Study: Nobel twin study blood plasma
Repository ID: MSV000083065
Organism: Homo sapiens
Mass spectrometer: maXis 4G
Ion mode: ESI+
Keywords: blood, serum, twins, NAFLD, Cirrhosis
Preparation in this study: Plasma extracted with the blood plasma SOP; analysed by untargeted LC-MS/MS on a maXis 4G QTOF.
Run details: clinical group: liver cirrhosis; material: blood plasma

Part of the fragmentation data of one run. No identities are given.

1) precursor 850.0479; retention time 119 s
m/z = 808.001 850.054 809.034 319.933 808.999 299.929 304.935 844.407 379.999 295.121 343.957 176.105 600.031 339.934 581.021 767.853 359.951 541.333
relative abundance = 1.000 0.249 0.120 0.114 0.106 0.098 0.079 0.076 0.073 0.068 0.068 0.061 0.058 0.056 0.056 0.056 0.054 0.054

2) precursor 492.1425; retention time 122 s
m/z = 492.145 316.112 149.072 168.048 317.116 136.075 407.024 172.946 422.425 177.056 214.119 237.118 473.327 318.139 370.776 473.997 489.745 329.121
relative abundance = 1.000 0.754 0.326 0.265 0.236 0.128 0.116 0.109 0.104 0.102 0.097 0.097 0.090 0.087 0.085 0.080 0.080 0.078

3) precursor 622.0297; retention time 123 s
m/z = 622.029 540.003 558.016 287.947 309.951 329.961 393.975 245.940 248.979 331.949 250.911 229.920 541.022 267.943 455.996 274.932 311.941 289.938
relative abundance = 1.000 0.105 0.047 0.037 0.034 0.031 0.030 0.029 0.029 0.029 0.028 0.027 0.022 0.020 0.020 0.019 0.019 0.018

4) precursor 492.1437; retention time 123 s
m/z = 316.115 492.143 149.073 168.047 396.819 284.124 466.272 219.952 317.118 282.096 283.141 363.260 376.072 264.106 397.022 137.089 183.094 190.941
relative abundance = 1.000 0.951 0.435 0.382 0.211 0.195 0.191 0.187 0.179 0.171 0.167 0.154 0.146 0.142 0.142 0.138 0.138 0.138

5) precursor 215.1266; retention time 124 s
m/z = 215.127 151.101 149.938 140.006 150.091 152.097 174.980 172.964 102.945 143.981 167.025 133.098 133.927 176.028 193.036
relative abundance = 1.000 0.486 0.253 0.178 0.174 0.170 0.162 0.158 0.154 0.154 0.149 0.133 0.104 0.095 0.062

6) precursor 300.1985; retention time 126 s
m/z = 300.198 193.139 216.121 143.096 145.048 123.118 202.102 194.141 162.075 260.129 140.141 232.953 245.150 272.166 230.131 283.267 227.023 99.045
relative abundance = 1.000 0.428 0.254 0.194 0.186 0.176 0.161 0.154 0.146 0.146 0.139 0.128 0.123 0.121 0.118 0.111 0.106 0.101

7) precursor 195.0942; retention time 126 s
m/z = 138.064 154.991 154.127 150.088 170.973 159.035 130.059 100.035 136.070 172.987 93.068 148.077 120.086 154.099 79.947 86.093 191.108 180.079
relative abundance = 1.000 0.223 0.203 0.198 0.194 0.190 0.182 0.158 0.158 0.158 0.154 0.154 0.150 0.150 0.142 0.142 0.138 0.134

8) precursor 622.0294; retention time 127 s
m/z = 622.029 540.007 331.949 289.941 477.984 269.928 245.936 311.946 229.919 394.953 246.925 557.984 565.514 164.964 206.970 413.970 353.964 265.947
relative abundance = 1.000 0.130 0.046 0.044 0.042 0.030 0.030 0.030 0.025 0.022 0.021 0.020 0.020 0.019 0.018 0.018 0.017 0.016

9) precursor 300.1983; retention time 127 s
m/z = 300.199 216.122 202.074 188.977 193.137 280.148 159.066 241.130 272.177 186.989 223.019 256.128 233.031 143.092 123.052 284.181 123.114 102.092
relative abundance = 1.000 0.375 0.206 0.202 0.202 0.202 0.156 0.156 0.156 0.152 0.152 0.152 0.148 0.144 0.140 0.140 0.136 0.132

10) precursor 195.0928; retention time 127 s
m/z = 195.094 120.085 150.096 135.043 113.961 102.993 136.049 153.082 89.059 134.942 134.891 177.170 139.070 160.118 110.069 126.998 131.976 152.929
relative abundance = 1.000 0.146 0.142 0.091 0.077 0.073 0.068 0.068 0.064 0.064 0.062 0.062 0.060 0.060 0.058 0.058 0.058 0.040

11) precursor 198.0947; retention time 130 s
m/z = 198.095 150.093 120.083 168.098 116.975 136.076 115.014 103.924 154.003 101.060 151.094 80.950 152.064 156.952 84.935 113.954 137.952 109.100
relative abundance = 1.000 0.311 0.125 0.075 0.063 0.050 0.048 0.045 0.044 0.043 0.042 0.041 0.038 0.035 0.034 0.034 0.034 0.033

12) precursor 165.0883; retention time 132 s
m/z = 165.088 122.019 84.950 116.011 111.042 118.942 105.070 141.981 129.026 105.991
relative abundance = 1.000 0.087 0.079 0.078 0.066 0.062 0.055 0.055 0.053 0.038

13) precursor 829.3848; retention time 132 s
m/z = 829.380 296.151 324.146 159.091 306.118 110.070 288.129 593.240 599.941 754.873 170.078 299.110 694.883 271.098 262.004 307.111 323.056 598.746
relative abundance = 1.000 0.801 0.541 0.468 0.338 0.306 0.135 0.132 0.130 0.114 0.112 0.105 0.105 0.100 0.098 0.091 0.089 0.089

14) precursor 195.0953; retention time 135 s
m/z = 121.028 138.068 135.047 122.029 113.061 134.993 153.005 177.020 149.106 153.099 149.069 123.041 176.981 107.082 118.093 113.963 83.932 156.997
relative abundance = 1.000 0.176 0.098 0.055 0.038 0.035 0.033 0.032 0.031 0.031 0.028 0.027 0.027 0.026 0.026 0.022 0.021 0.021

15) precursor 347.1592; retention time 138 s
m/z = 347.162 273.120 227.117 315.132 255.115 274.100 274.124 213.101 246.117 186.118 228.120 120.044 199.118 186.090 137.054 242.110 139.057 193.121
relative abundance = 1.000 0.480 0.307 0.290 0.176 0.163 0.157 0.114 0.102 0.093 0.093 0.088 0.088 0.086 0.085 0.078 0.077 0.077

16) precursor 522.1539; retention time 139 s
m/z = 522.154 346.123 198.057 166.085 374.092 507.490 498.497 163.038 149.068 485.019 385.120 328.111 151.062 474.492 365.027 389.937 200.054 312.136
relative abundance = 1.000 0.608 0.579 0.413 0.234 0.172 0.135 0.103 0.081 0.078 0.076 0.072 0.070 0.070 0.069 0.067 0.066 0.066

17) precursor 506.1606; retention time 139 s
m/z = 330.125 84.078 149.069 182.063 183.066 321.082 449.775 261.012 494.664 326.121 168.104 495.669 424.043 335.010 349.001 463.206 110.076 413.119
relative abundance = 1.000 0.434 0.419 0.399 0.293 0.283 0.283 0.273 0.247 0.242 0.227 0.227 0.217 0.212 0.207 0.207 0.197 0.197

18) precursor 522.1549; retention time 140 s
m/z = 522.154 198.058 346.124 149.072 374.094 166.088 498.503 137.086 507.495 508.000 298.114 151.058 138.059 134.041 451.950 180.049 167.091 297.143
relative abundance = 1.000 0.283 0.250 0.140 0.127 0.103 0.100 0.083 0.081 0.071 0.046 0.043 0.039 0.036 0.036 0.036 0.034 0.034

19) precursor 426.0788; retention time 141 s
m/z = 426.074 346.127 150.091 182.061 165.068 347.130 348.105 313.142 150.044 269.135 298.108 327.036 136.073 274.146 231.058 172.073 151.096 374.117
relative abundance = 1.000 0.971 0.457 0.278 0.274 0.266 0.237 0.232 0.220 0.216 0.216 0.208 0.191 0.187 0.178 0.170 0.166 0.166

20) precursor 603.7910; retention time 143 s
m/z = 603.789 445.244 431.151 169.058 235.108 243.142 302.111 120.082 332.222 284.089 574.293 403.155 400.876 595.899 175.121 449.174 173.096 296.794
relative abundance = 1.000 0.569 0.311 0.295 0.288 0.258 0.232 0.202 0.202 0.195 0.195 0.159 0.156 0.149 0.146 0.142 0.139 0.139

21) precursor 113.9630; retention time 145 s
m/z = 113.963 90.947 81.011 104.016
relative abundance = 1.000 0.174 0.161 0.111

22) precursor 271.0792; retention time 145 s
m/z = 271.076 203.137 88.956 244.057 209.132 82.941 161.133 263.907 213.046 235.130 102.092 225.037 225.088 127.113 210.050 224.991 83.023 197.040
relative abundance = 1.000 0.065 0.060 0.056 0.054 0.050 0.050 0.050 0.049 0.049 0.048 0.046 0.046 0.045 0.045 0.044 0.041 0.040

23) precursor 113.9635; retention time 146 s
m/z = 113.963 95.085 90.947 97.067 85.063 100.025 92.036
relative abundance = 1.000 0.185 0.171 0.109 0.095 0.073 0.051

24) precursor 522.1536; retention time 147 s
m/z = 273.119 149.074 507.500 499.001 326.097 325.107 198.062 508.002 498.509 520.641 448.509 346.120 312.123 180.048 273.085 454.011 175.000 185.993
relative abundance = 1.000 0.408 0.363 0.288 0.264 0.261 0.237 0.204 0.189 0.189 0.177 0.168 0.162 0.156 0.150 0.150 0.138 0.132

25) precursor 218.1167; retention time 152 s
m/z = 218.115 76.022 90.977 148.091 83.050 125.086 172.077 145.066 185.046 115.053 132.989 123.080 148.946 194.942 201.097 130.967 155.860 165.037
relative abundance = 1.000 0.230 0.139 0.121 0.115 0.115 0.115 0.109 0.109 0.106 0.106 0.103 0.097 0.091 0.091 0.088 0.088 0.088

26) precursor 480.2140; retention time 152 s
m/z = 480.213 285.124 303.051 267.113 152.077 194.087 375.183 361.976 84.044 452.140 154.124 437.461 437.992 203.072 227.117 239.131 342.084 166.062
relative abundance = 1.000 0.434 0.176 0.166 0.162 0.152 0.120 0.102 0.098 0.094 0.092 0.090 0.090 0.088 0.088 0.088 0.088 0.086

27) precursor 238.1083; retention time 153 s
m/z = 120.080 192.102 166.088 193.109 121.083 179.105 179.022 209.015 179.004 196.949 138.095 213.049 219.136 206.101 158.975 135.919 85.064 227.025
relative abundance = 1.000 0.895 0.238 0.116 0.109 0.055 0.052 0.052 0.050 0.049 0.046 0.046 0.046 0.044 0.042 0.041 0.038 0.038

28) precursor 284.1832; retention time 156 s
m/z = 205.071 136.075 85.028 206.078 184.956 203.035 220.063 184.783 137.133 146.997 137.059 84.090 101.062 137.082 150.007 158.077 166.954 185.068
relative abundance = 1.000 0.711 0.257 0.254 0.137 0.125 0.113 0.099 0.096 0.087 0.085 0.082 0.078 0.078 0.078 0.078 0.078 0.078

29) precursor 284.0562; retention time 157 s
m/z = 284.058 205.071 136.075 220.058 222.070 206.072 137.079 122.060 190.048 204.064 205.035 109.100 225.113 167.067 201.069 257.128 178.999 249.124
relative abundance = 1.000 0.403 0.214 0.037 0.025 0.024 0.024 0.022 0.015 0.014 0.014 0.012 0.010 0.010 0.010 0.009 0.009 0.008

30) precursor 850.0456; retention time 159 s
m/z = 808.002 850.052 212.917 245.936 809.010 319.942 704.065 299.925 603.391 280.933 736.370 543.974 572.874 760.737 154.998 520.851 730.870 655.967
relative abundance = 1.000 0.234 0.128 0.116 0.107 0.105 0.097 0.095 0.088 0.086 0.084 0.083 0.083 0.081 0.072 0.072 0.072 0.069

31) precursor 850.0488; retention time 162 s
m/z = 807.994 850.054 283.979 675.988 468.522 223.933 807.860 698.313 539.932 544.924 191.980 259.949 359.949 523.963 315.938 239.061 424.863 537.240
relative abundance = 1.000 0.357 0.111 0.109 0.095 0.094 0.094 0.082 0.078 0.076 0.074 0.074 0.074 0.073 0.069 0.065 0.065 0.065

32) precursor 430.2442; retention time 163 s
m/z = 430.246 216.122 217.125 124.123 123.117 81.069 242.135 362.997 363.889 428.217 101.022 118.002 310.972 97.064 328.033 375.083 387.146 159.046
relative abundance = 1.000 0.360 0.103 0.071 0.065 0.049 0.048 0.047 0.042 0.038 0.036 0.034 0.034 0.033 0.033 0.033 0.033 0.032

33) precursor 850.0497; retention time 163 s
m/z = 807.999 167.938 805.521 809.028 271.943 245.936 841.777 153.986 358.938 546.808 850.047 212.921 321.053 227.922 234.960 266.045 526.151 243.938
relative abundance = 1.000 0.110 0.107 0.102 0.084 0.081 0.081 0.079 0.078 0.075 0.070 0.067 0.067 0.065 0.064 0.064 0.062 0.059

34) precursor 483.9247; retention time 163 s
m/z = 86.095 132.102 464.147 191.098 193.039 407.706 309.184 105.035 402.230 421.232 170.061 331.203 159.089 317.137 464.178 482.247 287.227 384.003
relative abundance = 1.000 0.386 0.280 0.261 0.261 0.246 0.242 0.237 0.232 0.217 0.213 0.213 0.208 0.208 0.208 0.208 0.203 0.198

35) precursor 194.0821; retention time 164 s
m/z = 148.075 176.072 94.066 194.082 149.081 178.024 120.045 131.068 130.063 138.067 164.118 135.043 155.091 123.043 169.992 151.045 165.006 113.961
relative abundance = 1.000 0.455 0.359 0.354 0.214 0.188 0.184 0.170 0.147 0.113 0.099 0.087 0.085 0.078 0.076 0.074 0.074 0.071

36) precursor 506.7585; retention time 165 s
m/z = 506.753 488.786 129.104 433.266 127.095 101.107 149.853 241.097 283.146 209.119 241.005 285.990 247.137 269.937 279.156 458.305 463.018 201.007
relative abundance = 1.000 0.260 0.227 0.223 0.219 0.215 0.215 0.207 0.207 0.194 0.178 0.178 0.174 0.174 0.174 0.165 0.161 0.157

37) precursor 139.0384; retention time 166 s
m/z = 139.040 121.026 95.970 80.946
relative abundance = 1.000 0.728 0.110 0.085

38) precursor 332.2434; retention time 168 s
m/z = 332.245 85.028 255.160 86.031 132.981 289.269 168.969 330.158 283.122 144.082 113.962 220.965 249.016 144.100 308.925 326.235 185.106 278.142
relative abundance = 1.000 0.127 0.065 0.032 0.023 0.022 0.019 0.017 0.016 0.016 0.015 0.015 0.015 0.015 0.015 0.015 0.014 0.014

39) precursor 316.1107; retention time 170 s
m/z = 316.108 241.096 149.070 301.117 168.047 231.936 211.091 218.933 273.068 171.094 224.092 274.961 199.041 214.900 227.191 277.009 136.075 275.086
relative abundance = 1.000 0.539 0.327 0.303 0.264 0.264 0.260 0.236 0.236 0.231 0.226 0.221 0.212 0.197 0.188 0.178 0.168 0.168

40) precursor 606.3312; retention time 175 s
m/z = 606.332 407.254 540.786 374.454 159.091 259.009 237.173 359.252 347.693 342.310 408.253 266.930 297.178 406.203 432.217 434.929 253.146 369.133
relative abundance = 1.000 0.258 0.211 0.151 0.141 0.132 0.120 0.115 0.112 0.110 0.105 0.103 0.103 0.103 0.103 0.103 0.100 0.100

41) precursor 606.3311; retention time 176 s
m/z = 606.335 379.259 407.254 373.195 188.038 333.990 159.089 396.853 277.147 528.288 391.731 440.719 590.314 362.193 475.744 405.211 409.084 472.732
relative abundance = 1.000 0.453 0.343 0.333 0.274 0.269 0.264 0.254 0.244 0.234 0.224 0.224 0.224 0.214 0.209 0.204 0.199 0.199

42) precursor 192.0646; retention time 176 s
m/z = 146.059 192.067 132.047 135.044 150.058 149.943 94.062 175.058 95.068 158.968 174.097 104.049 174.054 79.021 151.056 165.074 119.065 128.978
relative abundance = 1.000 0.409 0.233 0.189 0.189 0.182 0.146 0.141 0.125 0.113 0.097 0.095 0.092 0.077 0.077 0.074 0.072 0.072

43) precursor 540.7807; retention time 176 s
m/z = 507.501 498.492 227.059 508.503 382.457 393.034 297.939 251.139 533.286 531.902 455.050 207.035 433.501 512.019 510.503 216.954 317.757 337.016
relative abundance = 1.000 0.401 0.167 0.138 0.130 0.122 0.120 0.115 0.112 0.104 0.102 0.099 0.099 0.099 0.096 0.094 0.094 0.094

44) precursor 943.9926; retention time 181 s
m/z = 943.990 769.387 159.115 305.134 820.601 175.035 316.094 902.004 405.706 740.265 408.689 941.979 376.146 588.264 886.913 586.906 454.739 628.053
relative abundance = 1.000 0.143 0.099 0.092 0.072 0.067 0.064 0.063 0.054 0.054 0.053 0.053 0.051 0.050 0.050 0.049 0.046 0.046

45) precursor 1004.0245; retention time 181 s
m/z = 943.999 944.987 502.984 823.929 523.074 243.133 818.394 841.087 922.054 774.411 967.613 480.044 670.313 829.160 224.066 119.008 139.083 836.103
relative abundance = 1.000 0.199 0.177 0.151 0.148 0.134 0.131 0.122 0.114 0.108 0.108 0.105 0.105 0.103 0.100 0.097 0.097 0.097

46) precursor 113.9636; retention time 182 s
m/z = 113.963 90.948
relative abundance = 1.000 0.129

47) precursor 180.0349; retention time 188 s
m/z = 180.034 165.012 137.017 154.121 97.867 158.080 139.965 121.102 166.017 155.099 119.060 101.059 156.987 167.013 120.968 138.013 111.965
relative abundance = 1.000 0.627 0.259 0.072 0.054 0.051 0.047 0.045 0.041 0.037 0.035 0.033 0.028 0.028 0.027 0.018 0.013

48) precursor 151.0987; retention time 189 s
m/z = 136.075 151.101 137.075 149.066 139.020 99.003 134.962 128.050 131.923 128.015 147.073 135.924 120.075 136.901
relative abundance = 1.000 0.732 0.218 0.082 0.066 0.064 0.061 0.052 0.050 0.043 0.041 0.036 0.032 0.023

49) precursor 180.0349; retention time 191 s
m/z = 180.035 165.010 156.140 157.020 154.083 158.067 157.975 107.029 167.045 139.035 111.969 158.086 166.019 123.034 93.067 135.041 113.967 156.970
relative abundance = 1.000 0.405 0.324 0.123 0.089 0.083 0.075 0.073 0.073 0.071 0.065 0.064 0.064 0.062 0.058 0.058 0.054 0.052

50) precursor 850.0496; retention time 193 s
m/z = 808.002 808.995 543.949 807.907 389.951 226.151 689.221 658.796 338.938 634.148 155.085 265.174 266.930 550.967 450.336 730.454 139.986 523.926
relative abundance = 1.000 0.288 0.119 0.103 0.097 0.086 0.086 0.084 0.082 0.082 0.078 0.078 0.078 0.078 0.076 0.076 0.074 0.074

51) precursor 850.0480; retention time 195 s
m/z = 808.000 850.050 227.924 675.974 808.996 228.904 826.262 167.942 400.018 246.926 848.331 82.947 245.883 718.861 215.971 329.991 544.960 563.961
relative abundance = 1.000 0.385 0.174 0.165 0.147 0.127 0.121 0.116 0.105 0.101 0.099 0.094 0.092 0.092 0.090 0.088 0.083 0.083

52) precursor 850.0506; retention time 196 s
m/z = 807.997 850.040 809.009 675.987 319.931 86.096 236.957 357.953 385.156 175.988 431.939 789.395 228.932 225.929 543.969 480.026 436.927 544.974
relative abundance = 1.000 0.403 0.251 0.249 0.239 0.209 0.194 0.185 0.164 0.161 0.161 0.161 0.158 0.151 0.142 0.139 0.121 0.121

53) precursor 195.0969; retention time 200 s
m/z = 138.063 131.980 151.038 135.047 174.015 178.128 183.104 80.945 138.094 150.018 107.046 141.090 113.963 96.992 156.961 136.044 177.058 150.099
relative abundance = 1.000 0.605 0.570 0.535 0.465 0.442 0.430 0.418 0.418 0.395 0.384 0.384 0.372 0.337 0.314 0.279 0.279 0.267

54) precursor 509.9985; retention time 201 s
m/z = 81.034 141.019 499.668 171.057 279.143 129.098 338.150 301.156 273.144 207.063 507.220 245.106 330.100 106.070 435.144 371.125 258.965 362.796
relative abundance = 1.000 0.278 0.268 0.263 0.263 0.258 0.232 0.197 0.192 0.187 0.187 0.182 0.177 0.167 0.167 0.162 0.157 0.157

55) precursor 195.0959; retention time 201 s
m/z = 155.101 122.061 121.087 138.061 85.062 113.942 177.063 107.049 137.132 155.032 152.942 118.935 174.007 113.965 135.044 135.088 112.140 147.937
relative abundance = 1.000 0.870 0.805 0.761 0.739 0.739 0.739 0.718 0.718 0.652 0.609 0.543 0.522 0.500 0.478 0.413 0.391 0.348

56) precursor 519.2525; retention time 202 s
m/z = 341.212 507.501 179.053 342.216 498.489 180.050 162.026 181.046 163.028 205.122 343.219 121.098 144.097 323.205 265.152 459.962 342.147 125.074
relative abundance = 1.000 0.398 0.335 0.226 0.175 0.135 0.133 0.133 0.132 0.111 0.109 0.102 0.098 0.096 0.093 0.089 0.088 0.086

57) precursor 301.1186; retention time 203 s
m/z = 283.108 301.120 241.100 284.113 299.138 255.111 207.062 226.071 213.102 211.091 229.098 240.088 242.102 199.086 212.098 212.127 225.069 197.072
relative abundance = 1.000 0.667 0.456 0.305 0.277 0.245 0.164 0.142 0.120 0.119 0.096 0.096 0.096 0.095 0.083 0.076 0.072 0.072

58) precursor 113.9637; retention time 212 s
m/z = 113.963 90.946
relative abundance = 1.000 0.132

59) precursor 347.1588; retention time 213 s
m/z = 347.161 215.118 273.101 101.022 187.120 216.116 174.085 269.124 117.058 315.129 266.121 217.122 285.012 337.386 130.066 267.117 162.076 193.125
relative abundance = 1.000 0.953 0.113 0.105 0.103 0.095 0.076 0.067 0.065 0.065 0.063 0.062 0.053 0.053 0.052 0.051 0.049 0.048

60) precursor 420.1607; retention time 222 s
m/z = 299.138 253.140 300.143 230.038 179.045 183.080 160.925 315.108 356.229 181.018 172.086 202.991 418.136 264.917 189.161 291.136 212.054 239.121
relative abundance = 1.000 0.203 0.170 0.160 0.147 0.147 0.144 0.141 0.137 0.134 0.131 0.131 0.131 0.127 0.118 0.118 0.114 0.114

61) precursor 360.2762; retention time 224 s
m/z = 360.275 85.026 342.150 281.061 184.137 300.151 163.154 192.880 307.113 149.094 281.178 86.030 325.113 150.973 321.231 167.089 189.010 253.093
relative abundance = 1.000 0.141 0.129 0.111 0.100 0.092 0.087 0.087 0.087 0.080 0.080 0.078 0.076 0.072 0.071 0.069 0.069 0.069

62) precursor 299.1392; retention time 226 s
m/z = 299.141 239.118 255.162 282.142 284.208 253.140 81.070 155.088 211.124 196.095 197.083 210.075 280.007 285.130 297.243 156.183 202.121 146.999
relative abundance = 1.000 0.179 0.175 0.171 0.167 0.162 0.150 0.150 0.150 0.145 0.145 0.145 0.145 0.145 0.145 0.141 0.141 0.132

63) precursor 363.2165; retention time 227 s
m/z = 363.220 361.195 267.184 361.279 121.055 124.121 326.120 85.082 141.070 198.965 281.190 341.205 197.115 210.907 253.074 246.105 102.091 267.115
relative abundance = 1.000 0.308 0.188 0.170 0.149 0.145 0.145 0.134 0.134 0.134 0.134 0.134 0.130 0.130 0.130 0.127 0.123 0.123

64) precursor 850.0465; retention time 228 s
m/z = 808.004 850.035 808.993 196.153 846.636 846.547 203.055 297.934 342.128 675.984 846.684 633.186 714.235 159.944 228.922 301.261 577.073 227.929
relative abundance = 1.000 0.278 0.224 0.091 0.082 0.075 0.074 0.072 0.072 0.070 0.062 0.060 0.060 0.056 0.056 0.054 0.054 0.051

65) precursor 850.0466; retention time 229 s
m/z = 807.997 850.048 809.043 227.923 686.601 297.929 751.784 315.108 675.821 354.861 273.946 315.159 400.833 245.940 287.949 402.228 431.960 316.933
relative abundance = 1.000 0.207 0.123 0.112 0.103 0.096 0.075 0.073 0.072 0.068 0.061 0.061 0.059 0.054 0.054 0.054 0.054 0.053

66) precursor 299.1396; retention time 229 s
m/z = 299.141 297.157 212.130 255.118 179.000 85.037 184.059 241.100 226.067 229.105 237.112 257.118 235.076 256.985 271.150 129.070 163.035 188.064
relative abundance = 1.000 0.200 0.198 0.138 0.126 0.124 0.124 0.121 0.119 0.117 0.114 0.114 0.109 0.109 0.102 0.098 0.098 0.098

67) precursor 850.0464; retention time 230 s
m/z = 807.995 809.013 850.046 563.961 248.927 228.910 252.903 710.051 293.939 663.096 440.987 434.996 561.259 135.976 189.087 727.740 299.923 433.191
relative abundance = 1.000 0.228 0.225 0.120 0.079 0.076 0.075 0.067 0.064 0.061 0.057 0.055 0.053 0.052 0.052 0.052 0.051 0.051

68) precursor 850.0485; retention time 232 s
m/z = 808.002 809.013 245.936 299.924 675.980 260.889 227.928 135.005 810.009 843.221 761.197 732.880 808.233 277.924 747.946 212.914 278.152 754.048
relative abundance = 1.000 0.378 0.240 0.217 0.179 0.164 0.161 0.153 0.153 0.128 0.118 0.113 0.113 0.107 0.107 0.102 0.102 0.102

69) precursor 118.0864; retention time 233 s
m/z = 118.084 106.022 107.017 113.967
relative abundance = 1.000 0.078 0.067 0.065

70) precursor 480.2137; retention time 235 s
m/z = 480.215 452.210 453.229 392.202 454.226 285.144 437.132 256.780 434.200 393.085 378.169 315.980 386.872 357.168 376.160 377.074 211.126 276.143
relative abundance = 1.000 0.290 0.170 0.135 0.100 0.092 0.092 0.079 0.077 0.074 0.071 0.069 0.069 0.066 0.066 0.066 0.063 0.063

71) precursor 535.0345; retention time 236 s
m/z = 302.989 535.033 183.951 348.975 303.994 81.032 188.075 293.947 301.987 319.986 144.086 155.957 323.148 514.299 377.120 514.000 319.246 230.989
relative abundance = 1.000 0.843 0.397 0.329 0.222 0.173 0.165 0.163 0.159 0.113 0.111 0.105 0.099 0.089 0.085 0.085 0.083 0.079

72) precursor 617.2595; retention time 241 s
m/z = 247.934 480.224 285.124 481.221 540.003 229.922 291.133 478.193 450.205 393.964 255.112 145.933 289.132 246.916 203.024 225.102 271.928 287.953
relative abundance = 1.000 0.961 0.814 0.651 0.636 0.550 0.550 0.527 0.520 0.504 0.488 0.473 0.465 0.450 0.434 0.411 0.411 0.395

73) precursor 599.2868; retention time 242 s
m/z = 599.291 299.139 582.260 239.113 296.128 225.104 287.124 300.142 275.725 285.122 313.156 550.230 254.110 279.908 394.169 125.006 342.069 210.090
relative abundance = 1.000 0.859 0.318 0.241 0.183 0.162 0.159 0.154 0.151 0.151 0.141 0.138 0.130 0.119 0.119 0.117 0.117 0.114

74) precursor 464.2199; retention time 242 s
m/z = 464.219 297.123 404.195 462.538 298.038 121.008 275.115 412.280 303.978 391.000 440.196 239.121 253.887 390.788 213.152 278.075 462.286 253.139
relative abundance = 1.000 0.390 0.249 0.141 0.132 0.129 0.129 0.120 0.117 0.117 0.117 0.114 0.114 0.111 0.109 0.109 0.109 0.106
